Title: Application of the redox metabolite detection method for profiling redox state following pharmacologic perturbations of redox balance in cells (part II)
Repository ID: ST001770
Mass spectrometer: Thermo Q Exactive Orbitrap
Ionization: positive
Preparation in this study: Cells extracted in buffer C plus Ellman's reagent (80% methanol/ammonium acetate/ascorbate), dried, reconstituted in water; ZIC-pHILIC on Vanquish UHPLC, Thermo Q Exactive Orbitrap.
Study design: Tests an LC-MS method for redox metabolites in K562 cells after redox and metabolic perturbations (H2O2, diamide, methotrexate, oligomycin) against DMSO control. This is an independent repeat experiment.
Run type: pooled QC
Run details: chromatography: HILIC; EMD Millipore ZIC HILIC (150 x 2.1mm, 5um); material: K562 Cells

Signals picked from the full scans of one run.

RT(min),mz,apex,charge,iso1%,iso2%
4.99,143.154,1.3e5,-,-,-
4.99,168.090,1.3e5,-,-,-
4.99,263.160,1.2e5,-,-,-
4.99,774.633,1.1e5,-,-,-
4.99,272.112,9.2e4,-,-,-
4.99,684.201,6.9e4,-,-,-
4.99,242.158,6.5e4,-,-,-
4.99,544.032,6.2e4,-,-,-
4.99,380.163,5.9e4,-,-,-
5.03,144.065,5.8e5,-,-,-
5.03,491.983,3.3e5,-,-,-
5.03,139.098,3.1e5,-,-,-
5.03,182.048,3.0e5,-,-,-
5.03,139.123,2.8e5,-,-,-
5.03,90.548,2.8e5,-,-,-
5.03,148.060,2.5e5,-,-,-
5.03,90.546,2.0e5,-,-,-
5.03,218.102,1.8e5,-,-,-
5.03,450.933,1.4e5,-,-,-
5.03,496.938,1.3e5,-,-,-
5.03,123.092,1.3e5,-,-,-
5.03,576.410,1.3e5,-,-,-
5.03,426.169,1.3e5,-,-,-
5.03,219.134,1.2e5,-,-,-
5.03,557.009,1.2e5,-,-,-
5.03,830.904,1.1e5,-,-,-
5.03,460.269,1.1e5,-,-,-
5.03,338.018,9.9e4,-,-,-
5.03,399.249,9.8e4,-,-,-
5.03,874.898,9.5e4,-,-,-
5.03,272.160,8.7e4,-,-,-
5.03,151.112,7.8e4,-,-,-
5.03,204.030,7.8e4,-,-,-
5.03,90.659,7.3e4,-,-,-
5.03,198.043,6.7e4,-,-,-
5.03,292.139,6.2e4,-,-,-
5.03,814.686,6.0e4,-,-,-
5.03,335.032,5.8e4,-,-,-
5.06,201.087,3.3e5,-,-,-
5.06,161.038,1.4e5,-,-,-
5.06,474.009,1.0e5,-,-,-
5.06,127.123,7.2e4,-,-,-
5.06,204.087,6.9e4,-,-,-
5.06,157.170,6.0e4,-,-,-
5.10,177.113,9.8e4,-,-,-
5.13,330.059,1.5e5,-,-,-
5.13,340.267,1.3e5,-,-,-
5.13,312.227,1.1e5,-,-,-
5.17,284.196,8.0e5,1,16,-
5.17,262.164,6.5e5,-,-,-
5.17,178.086,5.0e5,-,-,-
5.17,301.048,4.9e5,-,-,-
5.17,382.033,2.9e5,-,-,-
5.17,188.091,1.8e5,-,-,-
5.17,242.113,1.6e5,-,-,-
5.17,464.373,1.4e5,-,-,-
5.17,360.362,1.2e5,-,-,-
5.17,198.128,1.2e5,-,-,-
5.17,217.154,9.9e4,-,-,-
5.17,438.378,9.1e4,-,-,-
5.17,167.154,9.1e4,-,-,-
5.17,325.143,8.0e4,-,-,-
5.17,437.934,6.8e4,-,-,-
5.17,209.153,6.1e4,-,-,-
5.17,154.086,6.1e4,-,-,-
5.17,403.304,5.7e4,-,-,-
5.17,160.097,4.8e4,-,-,-
5.20,427.073,3.2e5,1,33,-
5.20,852.887,2.3e5,-,-,-
5.20,339.344,1.5e5,-,-,-
5.20,120.065,1.2e5,-,-,-
5.20,137.046,1.2e5,-,-,-
5.20,358.233,1.1e5,-,-,-
5.20,537.166,9.9e4,-,-,-
5.20,444.331,9.2e4,-,-,-
5.20,250.128,8.4e4,-,-,-
5.20,383.217,7.8e4,-,-,-
5.20,774.633,6.1e4,-,-,-
5.24,148.097,5.3e5,-,-,-
5.24,226.180,3.1e5,-,-,-
5.24,313.175,1.9e5,-,-,-
5.24,89.071,1.3e5,-,-,-
5.24,164.044,1.2e5,-,-,-
5.24,166.072,1.2e5,-,-,-
5.24,183.113,8.5e4,-,-,-
5.24,149.117,7.8e4,-,-,-
5.24,368.424,7.2e4,-,-,-
5.24,719.576,5.4e4,-,-,-
5.28,630.048,9.6e5,-,-,-
5.28,172.116,4.4e5,-,-,-
5.28,102.128,2.6e5,-,-,-
5.28,298.114,2.0e5,-,-,-
5.28,122.096,1.9e5,-,-,-
5.28,744.588,1.7e5,-,-,-
5.28,83.060,1.4e5,-,-,-
5.28,217.097,1.3e5,-,-,-
5.28,172.060,1.2e5,-,-,-
5.28,236.149,1.0e5,-,-,-
5.28,273.157,1.0e5,-,-,-
5.28,251.185,1.0e5,-,-,-
5.28,150.112,8.6e4,-,-,-
5.28,652.030,7.7e4,-,-,-
5.31,132.107,7.8e5,-,-,-
5.31,271.038,4.7e5,-,-,-
5.31,138.102,3.7e5,-,-,-
5.31,126.066,3.4e5,-,-,-
5.31,313.142,3.3e5,-,-,-
5.31,228.195,2.7e5,-,-,-
5.31,239.148,2.5e5,-,-,-
5.31,706.536,2.5e5,-,-,-
5.31,146.060,2.2e5,-,-,-
5.31,120.044,1.8e5,-,-,-
5.31,512.206,1.8e5,-,-,-
5.31,720.588,1.6e5,-,-,-
5.31,298.096,1.5e5,-,-,-
5.31,132.119,1.3e5,-,-,-
5.31,514.312,1.2e5,-,-,-
5.31,163.086,1.1e5,-,-,-
5.31,620.435,1.1e5,-,-,-
5.31,174.055,1.1e5,-,-,-
5.31,140.070,1.1e5,-,-,-
5.31,214.099,1.0e5,-,-,-
5.31,748.613,8.4e4,-,-,-
5.31,144.138,6.5e4,-,-,-
5.31,130.086,5.5e4,-,-,-
5.35,203.102,8.7e5,-,-,-
5.35,136.062,8.5e5,-,-,-
5.35,202.180,7.3e5,-,-,-
5.35,92.110,6.6e5,-,-,-
5.35,245.149,5.2e5,-,-,-
5.35,258.108,4.9e5,-,-,-
5.35,111.055,4.5e5,-,-,-
5.35,782.960,4.3e5,1,36,-
5.35,136.076,4.1e5,-,-,-
5.35,187.107,3.9e5,-,-,-
5.35,129.066,3.6e5,-,-,-
5.35,186.076,3.0e5,-,-,-
5.35,631.051,2.7e5,-,-,-
5.35,231.074,2.4e5,-,-,-
5.35,210.196,2.0e5,-,-,-
5.35,243.170,1.9e5,-,-,-
5.35,554.334,1.7e5,-,-,-
5.35,560.045,1.6e5,-,-,-
5.35,509.217,1.5e5,-,-,-
5.35,136.022,1.4e5,-,-,-
5.35,158.096,1.3e5,-,-,-
5.35,323.030,1.2e5,-,-,-
5.35,212.091,1.2e5,-,-,-
5.35,252.102,1.2e5,-,-,-
5.35,235.169,1.1e5,-,-,-
5.35,853.890,1.1e5,-,-,-
5.35,228.123,9.4e4,-,-,-
5.35,145.170,9.0e4,-,-,-
5.35,293.020,9.0e4,-,-,-
5.35,567.084,9.0e4,-,-,-
5.35,174.128,7.7e4,-,-,-
5.35,336.326,7.3e4,-,-,-
5.38,370.233,1.0e6,1,26,-
5.38,221.092,7.0e5,1,14,-
5.38,133.099,5.3e5,-,-,-
5.38,114.091,5.2e5,-,-,-
5.38,227.139,3.5e5,1,19,-
5.38,132.142,3.2e5,-,-,-
5.38,386.989,2.8e5,-,-,-
5.38,158.154,2.8e5,-,-,-
5.38,194.117,2.7e5,-,-,-
5.38,177.127,2.6e5,-,-,-
5.38,166.053,2.0e5,-,-,-
5.38,228.232,2.0e5,-,-,-
5.38,759.571,2.0e5,-,-,-
5.38,157.133,1.9e5,-,-,-
5.38,87.093,1.8e5,-,-,-
5.38,183.078,1.6e5,-,-,-
5.38,138.116,1.6e5,-,-,-
5.38,632.045,1.6e5,-,-,-
5.38,132.084,1.5e5,-,-,-
5.38,86.075,1.5e5,-,-,-
5.38,201.123,1.5e5,-,-,-
5.38,208.064,1.5e5,-,-,-
5.38,184.073,1.3e5,-,-,-
5.38,138.122,1.2e5,-,-,-
5.38,236.124,1.1e5,-,-,-
5.38,177.113,1.1e5,-,-,-
5.38,178.107,1.1e5,-,-,-
5.38,517.420,1.1e5,-,-,-
5.38,235.080,1.1e5,-,-,-
5.38,358.198,1.0e5,-,-,-
5.38,450.933,1.0e5,-,-,-
5.38,174.112,9.9e4,-,-,-
5.38,820.915,9.0e4,-,-,-
5.38,257.149,8.0e4,-,-,-
5.38,282.221,6.4e4,-,-,-
5.42,425.300,2.7e5,-,-,-
5.42,132.093,2.4e5,-,-,-
5.42,227.175,1.2e5,-,-,-
5.42,203.183,1.1e5,-,-,-
5.42,330.008,1.0e5,-,-,-
5.42,163.075,9.2e4,-,-,-
5.42,772.619,8.7e4,-,-,-
5.42,89.060,6.3e4,-,-,-
